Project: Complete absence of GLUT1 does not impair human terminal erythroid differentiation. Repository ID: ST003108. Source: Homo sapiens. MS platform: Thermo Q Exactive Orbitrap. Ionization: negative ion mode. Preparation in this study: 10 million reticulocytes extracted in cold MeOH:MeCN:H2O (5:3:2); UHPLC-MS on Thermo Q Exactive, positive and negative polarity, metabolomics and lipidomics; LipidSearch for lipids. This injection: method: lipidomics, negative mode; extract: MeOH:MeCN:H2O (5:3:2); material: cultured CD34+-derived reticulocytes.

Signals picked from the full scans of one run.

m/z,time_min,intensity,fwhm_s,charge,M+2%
178.0977,3.43,3.5e4,7,-,-
882.6200,3.44,1.8e5,3,-,-
800.5583,3.44,1.7e5,3,-,-
866.4641,3.44,1.6e5,3,-,-
855.5486,3.44,7.7e4,3,-,-
1025.1633,3.44,7.2e4,9,-,-
245.1027,3.44,6.5e4,24,-,-
299.1500,3.44,6.0e4,11,-,-
759.5670,3.44,6.0e4,7,-,-
836.5854,3.44,5.7e4,6,-,-
185.0812,3.44,5.6e4,101,-,-
949.6646,3.44,5.5e4,4,-,-
216.1237,3.44,5.0e4,19,-,-
144.0656,3.44,4.9e4,65,-,-
1027.1618,3.44,4.1e4,11,-,-
881.6033,3.45,1.6e5,6,-,-
648.5131,3.45,1.4e5,2,-,-
904.6435,3.45,1.3e5,6,1,-
790.5956,3.45,1.1e5,3,-,-
866.6290,3.45,1.0e5,4,-,-
520.3918,3.45,6.1e4,8,-,-
904.5761,3.45,5.0e4,7,-,-
598.4969,3.47,1.0e5,3,-,-
536.3809,3.47,9.4e4,9,-,-
756.5905,3.47,8.8e4,3,-,-
663.6303,3.47,8.0e4,4,-,-
510.3644,3.47,7.7e4,7,-,-
962.6477,3.47,7.4e4,5,-,-
269.1508,3.47,4.8e4,6,-,-
695.5475,3.47,4.4e4,3,-,-
151.0864,3.47,3.5e4,8,-,-
451.4522,3.48,8.8e4,4,-,-
816.6131,3.48,7.6e4,4,-,-
299.2593,3.48,4.5e4,79,-,-
835.5236,3.49,1.8e5,4,-,-
928.6286,3.49,1.6e5,3,-,-
633.6197,3.49,1.5e5,3,-,-
858.5642,3.49,1.1e5,3,1,-
772.5852,3.49,1.1e5,3,-,-
922.6537,3.49,1.1e5,4,1,-
861.5394,3.49,6.3e4,4,-,-
703.5980,3.49,5.6e4,14,-,-
217.1078,3.49,4.0e4,15,-,-
925.6686,3.49,3.3e4,4,-,-
733.5506,3.49,3.3e4,5,-,-
909.6337,3.50,8.2e4,3,-,-
465.4678,3.50,7.4e4,4,-,-
757.5973,3.50,7.0e4,3,-,-
795.6327,3.51,1.5e5,3,1,-
951.6799,3.51,1.4e5,3,1,-
932.6756,3.51,6.4e4,3,1,-
674.1841,3.51,4.1e4,38,-,-
1212.7584,3.51,3.3e4,5,-,-
142.0192,3.51,2.6e4,12,-,-
898.6614,3.53,1.9e5,2,1,-
860.6176,3.53,5.5e4,3,-,-
703.5635,3.53,4.5e4,2,-,-
624.5578,3.53,4.1e4,2,-,-
900.5933,3.53,3.7e4,9,-,-
627.5325,3.53,3.6e4,2,-,-
885.6342,3.53,1.5e5,3,1,-
832.6435,3.54,1.8e5,2,1,-
863.5545,3.54,9.6e4,2,-,-
924.6707,3.54,4.9e4,4,-,-
337.2367,3.54,2.5e4,13,-,-
470.2616,3.54,2.4e4,9,-,-
676.5893,3.55,9.4e4,2,-,-
705.6774,3.55,4.1e4,4,-,-
143.9904,3.55,3.5e4,17,-,-
653.5492,3.55,3.1e4,2,-,-
188.1286,3.55,2.5e4,14,-,-
173.0924,3.55,2.4e4,43,-,-
679.5661,3.55,1.0e5,3,-,-
857.6802,3.55,3.6e4,3,-,-
847.6489,3.56,1.7e5,2,1,-
911.6505,3.56,9.4e4,3,1,-
797.6515,3.56,5.2e4,2,-,-
953.6958,3.56,3.8e4,2,-,-
802.5602,3.56,3.3e4,9,-,-
680.4790,3.56,2.7e4,10,-,-
317.9766,3.56,2.6e4,9,-,-
895.5084,3.56,2.4e4,8,-,-
299.0065,3.56,2.3e4,7,-,-
172.0972,3.56,2.2e4,44,-,-
127.0501,3.56,2.1e4,12,-,-
934.6922,3.57,1.5e5,3,1,-
703.6082,3.57,1.3e5,3,-,-
678.5601,3.57,9.7e4,3,-,-
937.6657,3.57,4.7e4,2,-,-
236.9919,3.57,4.6e4,15,-,-
238.9481,3.57,3.9e4,22,-,-
187.1333,3.57,2.3e4,4,-,-
202.9869,3.57,2.3e4,7,-,-
202.0288,3.57,2.3e4,6,-,-
209.1292,3.57,2.2e4,43,-,-
171.1131,3.57,1.9e4,4,-,-
675.6670,3.58,7.8e4,4,1,-
897.7077,3.58,7.5e4,4,1,-
493.4997,3.58,5.2e4,4,1,-
900.6823,3.58,3.1e4,2,-,-
189.9790,3.58,2.8e4,45,-,-
138.0550,3.58,2.1e4,41,-,-
423.4212,3.59,1.0e5,3,1,-
627.5215,3.59,4.1e4,2,-,-
244.8969,3.59,3.6e4,16,-,-
246.8954,3.59,2.4e4,5,-,-
151.0867,3.59,2.2e4,42,-,-
220.9957,3.60,2.5e4,15,-,-
239.9457,3.60,2.1e4,6,-,-
845.6115,3.60,5.4e4,14,-,-
507.5150,3.60,5.2e4,4,-,-
271.9409,3.60,4.2e4,17,-,-
765.6251,3.60,2.9e4,2,-,-
814.5636,3.60,2.8e4,7,-,-
155.0817,3.60,2.0e4,2,-,-
343.1918,3.60,2.0e4,3,-,-
678.6047,3.61,3.9e4,2,-,-
790.5650,3.61,2.8e4,6,-,-
736.4930,3.61,2.6e4,7,-,-
249.8921,3.61,2.2e4,8,-,-
240.9248,3.62,2.8e4,24,-,-
190.9854,3.62,2.4e4,6,-,-
747.7240,3.62,3.9e4,4,-,-
644.5989,3.62,3.3e4,2,-,-
219.8753,3.62,1.9e4,5,-,-
680.5767,3.63,1.1e5,3,1,42
936.7075,3.63,6.7e4,2,1,-
847.6292,3.63,1.9e4,2,-,-
816.5336,3.64,8.5e4,17,1,-
827.5223,3.64,2.1e4,8,-,-
197.0926,3.64,1.9e4,2,-,-
171.8845,3.65,2.3e4,20,-,-
819.5516,3.66,1.6e5,18,-,-
655.5529,3.66,8.4e4,3,1,-
792.5290,3.66,8.3e4,14,1,-
717.7141,3.66,7.3e4,4,1,-
186.1130,3.66,1.8e4,4,-,-
706.6368,3.66,5.1e4,2,-,-
535.5464,3.66,4.9e4,4,1,-
709.6061,3.66,3.2e4,4,-,-
801.5048,3.66,2.5e4,10,-,-
204.9241,3.66,2.1e4,4,-,-
131.0703,3.66,1.9e4,16,-,-
875.1475,3.66,1.8e4,5,-,-
153.0912,3.66,1.8e4,6,-,-
451.4526,3.67,7.3e4,3,-,-
792.5766,3.67,3.3e4,5,-,-
653.4600,3.67,2.6e4,7,-,-
823.4878,3.67,2.6e4,9,-,-
619.4836,3.67,2.4e4,8,-,-
178.0979,3.67,2.2e4,39,-,-
425.3643,3.67,2.0e4,18,-,-
869.5668,3.68,3.2e4,19,-,-
231.9434,3.68,2.7e4,15,-,-
741.5273,3.68,2.1e4,6,-,-
275.1505,3.68,1.9e4,8,-,-
211.9529,3.68,1.7e4,4,-,-
549.5623,3.69,4.5e4,5,1,-
789.7716,3.69,3.4e4,3,-,-
285.2711,3.69,2.4e4,73,-,-
155.0817,3.69,2.1e4,7,-,-
431.2290,3.69,2.0e4,4,-,-
186.8863,3.69,1.9e4,3,-,-
795.5520,3.70,7.3e4,18,-,-
1173.7623,3.70,6.4e4,2,2,-
231.1349,3.70,2.4e4,42,-,-
465.4679,3.70,2.3e4,5,-,-
158.0814,3.70,2.2e4,29,-,-
168.0658,3.70,2.1e4,32,-,-
759.7610,3.71,6.2e4,4,1,-
180.1023,3.71,1.9e4,6,-,-
683.5844,3.71,9.0e4,2,-,-
606.4493,3.71,2.7e4,10,-,-
782.5452,3.71,2.6e4,11,-,-
195.1134,3.71,2.0e4,9,-,-
794.5482,3.73,1.3e5,18,-,-
327.2545,3.73,2.0e4,5,-,-
743.1406,3.73,2.0e4,13,-,-
172.1416,3.73,2.0e4,6,-,-
827.5996,3.73,1.9e4,5,-,-
829.5354,3.73,1.6e4,5,-,-
479.4840,3.74,3.7e4,3,-,-
171.1131,3.74,2.1e4,8,-,-
186.1130,3.74,2.1e4,20,-,-
161.9127,3.75,8.5e4,75,-,-
691.5201,3.75,2.9e4,17,-,-
389.2756,3.75,2.3e4,2,-,-
592.6127,3.75,2.2e4,3,-,-
154.0500,3.75,2.0e4,6,-,-
761.3915,3.75,1.8e4,5,-,-
283.1192,3.75,1.6e4,2,-,-
226.9944,3.75,1.6e4,6,-,-
577.5936,3.75,4.8e4,4,1,-
493.4996,3.76,1.9e4,3,-,-
190.9854,3.76,1.8e4,8,-,-
195.1385,3.76,1.8e4,27,-,-
231.1237,3.76,1.6e4,6,-,-
237.0915,3.77,3.0e4,50,-,-
479.2558,3.77,1.8e4,2,-,-
591.6093,3.77,4.3e4,4,-,-
